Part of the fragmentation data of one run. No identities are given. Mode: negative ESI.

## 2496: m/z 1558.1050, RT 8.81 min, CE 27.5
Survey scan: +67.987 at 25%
strong (>30%): 253.218 255.233 303.233
medium (5-30%): 254.223 304.237 360.573 446.964 766.543 767.548 1220.133

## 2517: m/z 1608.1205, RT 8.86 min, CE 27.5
strong (>30%): 255.233 303.233
medium (5-30%): 256.237 259.243 304.236 480.310 766.540 767.543
weak (<5%): 168.044 481.313

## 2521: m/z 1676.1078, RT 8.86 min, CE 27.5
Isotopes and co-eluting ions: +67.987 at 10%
strong (>30%): 255.234 303.234 766.547
medium (5-30%): 391.717 406.269 437.642 439.642 619.787 1307.327 1503.063

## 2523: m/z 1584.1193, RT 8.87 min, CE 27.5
strong (>30%): 255.233 281.248 303.234
medium (5-30%): 253.218 279.231 282.251 304.237 742.543 743.542 766.539

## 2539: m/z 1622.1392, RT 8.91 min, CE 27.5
strong (>30%): 255.233 285.196 303.233 806.799 895.179 1249.846
medium (5-30%): 128.789 152.028 221.333

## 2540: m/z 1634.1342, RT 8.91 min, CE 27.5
strong (>30%): 303.233
medium (5-30%): 255.233 259.243 281.249 480.311 766.539 792.554
weak (<5%): 168.044 506.324

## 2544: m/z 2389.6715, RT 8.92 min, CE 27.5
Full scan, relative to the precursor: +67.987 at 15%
strong (>30%): 255.233 303.233 766.539
medium (5-30%): 259.242 304.235 480.310 767.542
weak (<5%): 256.237 462.296 969.606

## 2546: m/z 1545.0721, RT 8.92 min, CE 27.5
strong (>30%): 138.398 255.234 266.915 283.246 313.496 325.565 328.241 624.971 641.657 868.173

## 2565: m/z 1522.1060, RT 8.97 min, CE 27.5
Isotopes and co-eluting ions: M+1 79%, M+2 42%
strong (>30%): 241.218 288.293 740.546
medium (5-30%): 152.997 239.544 428.289 997.733 1128.138 1193.323
weak (<5%): 455.651

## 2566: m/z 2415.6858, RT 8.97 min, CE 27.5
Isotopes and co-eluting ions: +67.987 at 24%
strong (>30%): 303.233 766.540
medium (5-30%): 255.233 259.244 281.249 303.267 304.238 480.310 767.545 792.551

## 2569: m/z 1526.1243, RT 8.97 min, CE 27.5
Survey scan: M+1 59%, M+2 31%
strong (>30%): 148.327 255.232 303.232 489.728 723.499 740.191 843.598 876.549 1200.390 1267.597

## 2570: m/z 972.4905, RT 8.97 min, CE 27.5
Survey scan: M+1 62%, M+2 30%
strong (>30%): 91.977 146.941 179.027 554.888 573.916
medium (5-30%): 212.197 245.940

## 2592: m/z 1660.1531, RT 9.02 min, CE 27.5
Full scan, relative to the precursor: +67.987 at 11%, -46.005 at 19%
strong (>30%): 281.248 303.233
medium (5-30%): 282.252 304.235 507.331 792.558 793.560 906.485
weak (<5%): 136.305

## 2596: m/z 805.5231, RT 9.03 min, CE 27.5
strong (>30%): 256.237 279.233 280.236 281.240
medium (5-30%): 91.977 255.233 257.240 258.242 282.242 745.550

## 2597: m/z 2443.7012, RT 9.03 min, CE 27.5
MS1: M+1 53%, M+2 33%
strong (>30%): 168.030 174.766 211.901 263.746 303.233 304.233 360.547 418.293 1151.208 1940.634

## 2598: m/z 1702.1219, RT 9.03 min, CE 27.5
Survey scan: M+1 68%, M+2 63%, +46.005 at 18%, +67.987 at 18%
strong (>30%): 181.622 196.068 243.209 309.591 438.251 613.826 656.801 688.731 859.839 1026.836

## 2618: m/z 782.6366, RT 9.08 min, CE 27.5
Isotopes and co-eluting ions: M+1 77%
strong (>30%): 91.975 722.618
medium (5-30%): 91.014 108.943 158.096 337.975 698.132

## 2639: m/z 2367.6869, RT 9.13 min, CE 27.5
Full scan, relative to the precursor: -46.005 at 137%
strong (>30%): 279.233 303.233 742.539
medium (5-30%): 255.233 281.249 743.545 792.562 1774.294 1804.573 2086.491

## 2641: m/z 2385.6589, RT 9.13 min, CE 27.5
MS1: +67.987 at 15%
strong (>30%): 255.234 279.232 742.541
medium (5-30%): 395.965 437.216 718.295 743.541 944.995 1335.339 1646.506

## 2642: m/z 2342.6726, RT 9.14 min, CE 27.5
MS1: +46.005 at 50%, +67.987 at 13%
strong (>30%): 255.233 279.233 303.233 742.544
medium (5-30%): 480.309 508.769 743.536 766.534 1124.364 2106.647

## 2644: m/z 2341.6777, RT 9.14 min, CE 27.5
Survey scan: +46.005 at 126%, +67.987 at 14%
strong (>30%): 255.234 279.234 303.232 742.536 1345.285 1976.411
medium (5-30%): 184.938 468.130 625.732 667.544

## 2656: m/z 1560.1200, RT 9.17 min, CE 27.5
strong (>30%): 255.233 279.233 742.540
medium (5-30%): 480.310

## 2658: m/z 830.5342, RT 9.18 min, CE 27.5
strong (>30%): 279.233 280.236 281.245 282.252
medium (5-30%): 168.044 283.255 327.233 770.561
weak (<5%): 507.331 520.307

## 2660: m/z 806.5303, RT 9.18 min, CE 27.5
strong (>30%): 255.233 256.238 279.233 280.236 281.239 282.242 303.233 329.250
medium (5-30%): 91.978 257.240

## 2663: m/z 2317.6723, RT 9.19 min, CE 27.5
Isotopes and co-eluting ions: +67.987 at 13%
strong (>30%): 255.233 279.233 742.540
medium (5-30%): 280.236 480.310 743.543
weak (<5%): 256.237

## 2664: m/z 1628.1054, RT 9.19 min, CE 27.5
strong (>30%): 112.987 279.233
medium (5-30%): 174.637 243.541 255.234 742.539 850.866 965.125 965.635 1424.135

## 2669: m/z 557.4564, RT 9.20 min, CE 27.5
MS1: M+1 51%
strong (>30%): 557.456
medium (5-30%): 71.097 91.972 91.978 96.025 154.969 180.092 279.287 495.459 539.446

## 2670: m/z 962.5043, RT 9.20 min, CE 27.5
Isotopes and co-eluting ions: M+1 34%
strong (>30%): 91.974 91.980 160.955
medium (5-30%): 98.983 126.081 160.897 322.681 330.176 415.318

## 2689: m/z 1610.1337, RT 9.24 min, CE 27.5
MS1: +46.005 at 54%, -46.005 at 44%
strong (>30%): 255.233 279.233 281.249 303.234
medium (5-30%): 355.641 742.541 755.281 768.553 792.561 1438.842

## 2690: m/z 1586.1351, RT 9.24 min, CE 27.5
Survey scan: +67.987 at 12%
strong (>30%): 279.233
medium (5-30%): 255.233 281.249 742.540 768.555
weak (<5%): 480.308 506.324

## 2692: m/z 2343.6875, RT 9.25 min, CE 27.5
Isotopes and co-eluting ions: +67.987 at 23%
strong (>30%): 279.233
medium (5-30%): 255.233 280.236 281.249 480.310 742.537 743.545 768.554
weak (<5%): 279.202 506.324

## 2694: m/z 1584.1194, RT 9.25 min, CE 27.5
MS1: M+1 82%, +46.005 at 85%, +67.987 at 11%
strong (>30%): 255.233 279.233 303.234 742.539 766.540
medium (5-30%): 727.486 738.087 985.972 1144.493 1183.763

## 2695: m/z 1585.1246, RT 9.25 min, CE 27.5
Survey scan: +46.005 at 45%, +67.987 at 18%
strong (>30%): 255.233 279.233 303.233
medium (5-30%): 280.237 304.235 742.535 743.541 766.552 898.470 1098.646

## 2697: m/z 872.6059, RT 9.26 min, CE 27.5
strong (>30%): 89.025 112.987 279.233
medium (5-30%): 70.933 86.995 91.975 220.225 254.987 356.981 490.960

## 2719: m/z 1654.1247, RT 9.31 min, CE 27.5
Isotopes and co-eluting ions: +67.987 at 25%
strong (>30%): 279.233 1120.934
medium (5-30%): 164.969 171.353 182.654 211.735 480.922 503.419 1019.171

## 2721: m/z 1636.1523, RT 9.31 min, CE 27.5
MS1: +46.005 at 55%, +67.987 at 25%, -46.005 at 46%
strong (>30%): 279.233 281.250 303.233
medium (5-30%): 241.412 246.890 255.236 265.386 280.236 304.235 1113.639

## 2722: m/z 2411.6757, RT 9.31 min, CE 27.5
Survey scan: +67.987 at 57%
strong (>30%): 279.233 383.272 391.102 1018.897 2353.613
medium (5-30%): 175.233 260.590 354.975

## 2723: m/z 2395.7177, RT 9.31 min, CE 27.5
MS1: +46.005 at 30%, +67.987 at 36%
strong (>30%): 279.233 281.249 768.556
medium (5-30%): 173.897 190.074 280.235 282.250 769.562 1456.276 1671.444

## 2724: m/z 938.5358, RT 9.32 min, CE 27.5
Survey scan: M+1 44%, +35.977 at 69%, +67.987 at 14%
strong (>30%): 112.987
medium (5-30%): 91.975 102.119 326.320 548.059 652.565

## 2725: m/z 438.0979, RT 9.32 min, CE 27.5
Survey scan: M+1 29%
strong (>30%): 91.972 91.979 160.127 241.887 351.406 356.031 371.181

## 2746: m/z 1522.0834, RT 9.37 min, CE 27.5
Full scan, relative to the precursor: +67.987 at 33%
strong (>30%): 281.250 303.233
medium (5-30%): 152.021 224.551 255.234 259.243 270.001 456.517 476.198 764.518

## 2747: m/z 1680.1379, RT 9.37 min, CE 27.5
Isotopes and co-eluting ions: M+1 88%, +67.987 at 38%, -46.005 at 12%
strong (>30%): 235.778 279.235 281.248 314.173 507.210 528.057 590.924 648.165 1115.776 1536.456

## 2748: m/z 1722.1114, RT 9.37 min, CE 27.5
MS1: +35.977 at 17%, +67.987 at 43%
strong (>30%): 135.636 172.472 188.748 201.381 286.961 441.941 465.329 568.528

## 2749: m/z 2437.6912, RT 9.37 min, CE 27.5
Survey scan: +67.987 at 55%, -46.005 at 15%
strong (>30%): 176.520 279.233 322.057 351.894 377.520 510.841 517.362 734.259 1313.121 2115.965

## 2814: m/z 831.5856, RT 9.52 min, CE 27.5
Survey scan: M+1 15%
strong (>30%): 91.975 279.233 280.236 281.242 282.248 283.255 306.252 307.258
medium (5-30%): 256.237 737.258

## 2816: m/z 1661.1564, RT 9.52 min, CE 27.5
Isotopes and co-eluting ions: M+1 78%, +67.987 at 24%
strong (>30%): 255.233 329.249
medium (5-30%): 256.236 285.259 286.263 330.252 480.309 584.792 792.559 793.561

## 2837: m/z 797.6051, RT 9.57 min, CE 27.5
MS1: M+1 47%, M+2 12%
strong (>30%): 241.218 288.293
medium (5-30%): 737.581
weak (<5%): 168.044 466.294

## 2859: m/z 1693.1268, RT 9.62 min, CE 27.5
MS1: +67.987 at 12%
strong (>30%): 241.012 283.265 303.233 885.550 886.553
medium (5-30%): 152.997 223.002 284.269 419.257 581.310

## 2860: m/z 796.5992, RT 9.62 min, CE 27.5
strong (>30%): 241.218 287.286
medium (5-30%): 91.977 736.575
weak (<5%): 168.044 466.296

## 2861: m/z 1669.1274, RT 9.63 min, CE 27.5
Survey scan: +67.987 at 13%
strong (>30%): 241.012 283.265 303.233 885.552 886.554
medium (5-30%): 223.002 297.038 304.236 419.258 581.311

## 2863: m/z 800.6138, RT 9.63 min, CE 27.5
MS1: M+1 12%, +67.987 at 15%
strong (>30%): 91.976 242.221 288.293 289.296 290.299
medium (5-30%): 168.044 241.218 243.224 291.302 740.594

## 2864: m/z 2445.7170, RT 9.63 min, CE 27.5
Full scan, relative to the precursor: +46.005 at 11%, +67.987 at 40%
strong (>30%): 283.265 885.550
medium (5-30%): 241.012 255.232 303.234 419.257 581.305 886.549 1376.335 2060.568

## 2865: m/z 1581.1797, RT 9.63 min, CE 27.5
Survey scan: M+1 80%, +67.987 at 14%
strong (>30%): 255.234 288.292 305.250 768.555
medium (5-30%): 241.218 279.233 555.296 737.581 900.975 920.115

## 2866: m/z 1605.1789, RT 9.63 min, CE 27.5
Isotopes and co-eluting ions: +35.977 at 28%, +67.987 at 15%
strong (>30%): 241.217 255.233 288.292 329.249 737.583
medium (5-30%): 285.259 287.286 480.310 792.550 934.486

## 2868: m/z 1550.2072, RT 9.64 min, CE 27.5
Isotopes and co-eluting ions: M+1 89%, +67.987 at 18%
strong (>30%): 288.293
medium (5-30%): 203.587 205.123 241.218 263.303 279.232 291.774 737.581 1129.142
weak (<5%): 112.695

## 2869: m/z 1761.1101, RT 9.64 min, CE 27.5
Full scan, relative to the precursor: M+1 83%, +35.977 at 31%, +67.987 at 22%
strong (>30%): 885.549
medium (5-30%): 241.013 283.265 303.233 419.259 535.648 581.307 620.725 621.999 1399.545

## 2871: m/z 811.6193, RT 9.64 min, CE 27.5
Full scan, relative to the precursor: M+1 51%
strong (>30%): 241.218 288.293 303.233 304.236
medium (5-30%): 91.973 91.979 259.243 464.318 465.321 751.557

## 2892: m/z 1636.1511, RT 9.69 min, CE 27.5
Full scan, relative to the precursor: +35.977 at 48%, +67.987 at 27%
strong (>30%): 255.233 305.248 329.249 768.557 792.554
medium (5-30%): 279.231 480.307 804.448 833.435 1096.039

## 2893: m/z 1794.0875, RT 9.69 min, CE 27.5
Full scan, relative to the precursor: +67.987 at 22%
strong (>30%): 283.265 303.232 885.552 886.553
medium (5-30%): 152.996 241.012 419.257 570.601 581.311 687.354

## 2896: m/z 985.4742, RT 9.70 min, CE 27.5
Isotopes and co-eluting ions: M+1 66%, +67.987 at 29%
strong (>30%): 91.973 91.979
medium (5-30%): 104.787 208.338 234.472 267.507

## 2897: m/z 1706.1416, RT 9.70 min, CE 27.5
strong (>30%): 885.554
medium (5-30%): 123.361 150.551 153.992 234.854 241.013 303.233

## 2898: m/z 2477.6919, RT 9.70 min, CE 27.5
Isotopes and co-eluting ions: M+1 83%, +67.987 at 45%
strong (>30%): 885.552
medium (5-30%): 214.963 241.012 271.772 283.265 303.233 443.153 458.663 1549.097 2010.083

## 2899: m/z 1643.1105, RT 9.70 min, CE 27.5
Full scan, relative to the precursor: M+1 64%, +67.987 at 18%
strong (>30%): 303.232 885.553
medium (5-30%): 283.266 297.495 398.397 418.062 419.256 422.747 717.019 1083.467

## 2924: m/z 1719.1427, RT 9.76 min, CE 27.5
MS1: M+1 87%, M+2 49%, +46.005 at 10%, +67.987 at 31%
strong (>30%): 885.552
medium (5-30%): 177.289 223.002 241.012 283.265 303.234 419.259 581.304 790.062 1437.777

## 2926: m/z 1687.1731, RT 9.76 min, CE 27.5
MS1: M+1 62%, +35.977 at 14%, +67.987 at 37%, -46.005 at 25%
strong (>30%): 255.232 281.246 285.261 329.248 330.252 375.764 495.859 529.181 942.887 1616.046

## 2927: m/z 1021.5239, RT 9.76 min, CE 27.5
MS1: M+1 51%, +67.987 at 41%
strong (>30%): 283.266 303.233 885.550
medium (5-30%): 91.972 91.978 224.284 241.014 419.258 581.314 988.806

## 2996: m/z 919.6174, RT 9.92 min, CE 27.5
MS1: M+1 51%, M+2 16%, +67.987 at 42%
strong (>30%): 112.987
medium (5-30%): 91.974 91.979 791.604
weak (<5%): 138.070 168.044 189.863 209.879 239.982 697.592

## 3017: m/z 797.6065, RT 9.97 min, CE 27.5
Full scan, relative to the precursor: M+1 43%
strong (>30%): 241.218 288.293
medium (5-30%): 737.587
weak (<5%): 91.972 168.044 224.070 287.286 466.294

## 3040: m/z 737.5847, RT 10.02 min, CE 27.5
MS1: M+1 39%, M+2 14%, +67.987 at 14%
strong (>30%): 241.218 288.293
medium (5-30%): 91.061 91.972 91.978 671.149

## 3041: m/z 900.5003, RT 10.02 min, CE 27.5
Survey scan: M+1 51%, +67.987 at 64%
strong (>30%): 91.976 255.232 329.249
medium (5-30%): 131.080 285.258 440.055 452.278 523.822 616.652 764.528

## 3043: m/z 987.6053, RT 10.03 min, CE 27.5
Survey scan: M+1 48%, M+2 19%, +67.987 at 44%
strong (>30%): 91.974 112.987
medium (5-30%): 234.887 238.030 303.029 514.442 542.676 653.992 738.119

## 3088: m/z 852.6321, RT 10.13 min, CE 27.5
strong (>30%): 168.044 255.233 303.233 329.249 792.614
medium (5-30%): 78.959 91.976 281.250 285.259 480.308

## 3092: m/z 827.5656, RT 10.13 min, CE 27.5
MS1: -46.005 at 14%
strong (>30%): 91.978 255.234 303.232 304.236
medium (5-30%): 91.972 255.956 256.235 297.321 489.533 770.674

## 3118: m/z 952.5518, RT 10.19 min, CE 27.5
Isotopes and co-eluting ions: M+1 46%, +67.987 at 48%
strong (>30%): 91.975 112.987
medium (5-30%): 461.381 536.213 683.512 856.544

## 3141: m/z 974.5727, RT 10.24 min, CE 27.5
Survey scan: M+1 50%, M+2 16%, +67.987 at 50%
strong (>30%): 112.987
medium (5-30%): 91.972 91.979 204.200 287.784 352.187 371.847 568.415 880.462

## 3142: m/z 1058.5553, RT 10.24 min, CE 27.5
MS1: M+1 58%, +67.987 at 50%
strong (>30%): 112.987
medium (5-30%): 79.096 91.977 130.954 145.856 180.974 192.868 242.208 264.903

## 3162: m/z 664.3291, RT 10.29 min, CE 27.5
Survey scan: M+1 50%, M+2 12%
strong (>30%): 146.940 190.930
medium (5-30%): 91.976 102.109 102.950 407.866

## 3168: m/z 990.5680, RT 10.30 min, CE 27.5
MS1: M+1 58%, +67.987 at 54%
strong (>30%): 91.975 112.987
medium (5-30%): 89.025 158.132 449.042 511.222 803.371 843.685 865.917 913.109

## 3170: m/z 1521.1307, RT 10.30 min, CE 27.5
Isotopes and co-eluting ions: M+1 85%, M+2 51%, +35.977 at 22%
strong (>30%): 125.175 191.448 278.983 451.153 569.822 717.003 843.825 905.242 1003.746 1455.585

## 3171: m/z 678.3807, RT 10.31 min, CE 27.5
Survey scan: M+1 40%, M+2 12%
strong (>30%): 91.972 91.978 103.112 160.956 204.943 204.981 237.934 307.278 602.059

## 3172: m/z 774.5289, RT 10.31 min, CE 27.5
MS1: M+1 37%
strong (>30%): 255.234 281.249
medium (5-30%): 91.976 159.055 313.381 331.266 510.804 596.077

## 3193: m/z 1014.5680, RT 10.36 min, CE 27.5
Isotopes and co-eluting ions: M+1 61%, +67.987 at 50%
strong (>30%): 112.987
medium (5-30%): 91.973 91.979
weak (<5%): 95.946 99.993 172.873 180.974 504.802 759.575 971.354

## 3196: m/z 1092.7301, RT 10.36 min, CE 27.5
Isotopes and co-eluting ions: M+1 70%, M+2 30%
strong (>30%): 76.055 91.973 91.979 287.191 378.422 802.896
medium (5-30%): 85.074 212.994 411.454

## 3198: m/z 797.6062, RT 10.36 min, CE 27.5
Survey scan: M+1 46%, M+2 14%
strong (>30%): 288.293
medium (5-30%): 74.898 91.973 241.219 295.355 500.882

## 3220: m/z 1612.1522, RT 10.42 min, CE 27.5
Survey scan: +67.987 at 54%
strong (>30%): 255.234 327.231
medium (5-30%): 256.237 283.240 283.266 328.236 553.419 718.546 818.575 1086.346

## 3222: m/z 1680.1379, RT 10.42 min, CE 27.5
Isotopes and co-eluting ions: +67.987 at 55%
strong (>30%): 143.489 169.129 205.014 211.596 231.360 304.362 470.397 1123.217 1492.475 1520.958

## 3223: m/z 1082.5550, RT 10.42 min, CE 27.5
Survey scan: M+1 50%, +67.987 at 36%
strong (>30%): 112.987
medium (5-30%): 91.973 91.979 126.915 179.956 246.106 262.712 791.673 861.303 931.478

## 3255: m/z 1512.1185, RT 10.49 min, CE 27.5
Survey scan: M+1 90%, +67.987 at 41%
strong (>30%): 255.233
medium (5-30%): 127.362 251.824 580.535 603.942 718.542
weak (<5%): 127.451 136.538

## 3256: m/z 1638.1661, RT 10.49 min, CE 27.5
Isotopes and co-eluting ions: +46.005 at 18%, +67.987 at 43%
strong (>30%): 255.233 281.249 327.233 744.553 818.572
medium (5-30%): 283.240 283.267 293.529 334.069 509.246

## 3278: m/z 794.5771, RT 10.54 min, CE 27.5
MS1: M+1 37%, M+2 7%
strong (>30%): 255.233 281.249 283.264 303.233
medium (5-30%): 91.973 331.263 492.724
weak (<5%): 78.959

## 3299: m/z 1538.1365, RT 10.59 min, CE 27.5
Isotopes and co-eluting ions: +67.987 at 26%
strong (>30%): 255.233 281.249
medium (5-30%): 480.308 718.544 744.558
weak (<5%): 134.427 138.543 497.306 906.256 1028.089

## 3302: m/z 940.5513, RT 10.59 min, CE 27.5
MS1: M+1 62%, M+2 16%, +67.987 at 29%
strong (>30%): 112.987
medium (5-30%): 91.975
weak (<5%): 69.879 76.089 121.972 480.283 494.652 843.795

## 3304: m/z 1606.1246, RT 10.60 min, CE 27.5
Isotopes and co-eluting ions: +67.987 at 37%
strong (>30%): 112.987 163.581 256.231 551.190 566.428 1122.983
medium (5-30%): 141.864

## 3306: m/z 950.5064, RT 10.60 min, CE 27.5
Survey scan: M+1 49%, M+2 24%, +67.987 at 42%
strong (>30%): 91.973 91.980
medium (5-30%): 72.885 146.940 166.832 468.305 508.761 597.197

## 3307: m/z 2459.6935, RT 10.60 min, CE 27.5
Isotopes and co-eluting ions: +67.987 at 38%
strong (>30%): 172.604 202.251 222.254 355.554 423.103 627.337 744.550 779.834 1407.058

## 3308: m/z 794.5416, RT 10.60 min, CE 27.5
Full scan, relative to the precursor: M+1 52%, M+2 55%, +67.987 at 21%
strong (>30%): 255.233 281.248 303.234
medium (5-30%): 91.974 168.044 283.264 744.552
weak (<5%): 112.062 533.525 753.925

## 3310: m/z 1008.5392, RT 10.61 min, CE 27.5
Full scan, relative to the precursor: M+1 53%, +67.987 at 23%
strong (>30%): 91.977 112.987
medium (5-30%): 106.848 387.819 456.218 587.524

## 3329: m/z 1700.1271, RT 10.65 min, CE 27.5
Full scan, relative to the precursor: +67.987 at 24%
strong (>30%): 354.614 388.923 426.817 459.371 1571.491

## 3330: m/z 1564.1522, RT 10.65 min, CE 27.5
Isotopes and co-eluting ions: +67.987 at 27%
strong (>30%): 255.233 281.249 744.556
medium (5-30%): 480.309

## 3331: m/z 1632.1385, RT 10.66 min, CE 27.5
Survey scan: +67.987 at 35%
strong (>30%): 112.987 281.249
medium (5-30%): 255.233 397.065 592.802 744.559 1025.718 1404.198
weak (<5%): 191.112 194.937

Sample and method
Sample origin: Mus musculus
Mass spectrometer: Thermo Q Exactive Orbitrap
This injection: material: blood plasma; medium: high-fat diet; treatment: dimethyl fumarate; diet: HFD; sample source: Plasma; chromatography: Reversed phase; Thermo Acclaim C30 (150 x 2.1mm,3um)
Title: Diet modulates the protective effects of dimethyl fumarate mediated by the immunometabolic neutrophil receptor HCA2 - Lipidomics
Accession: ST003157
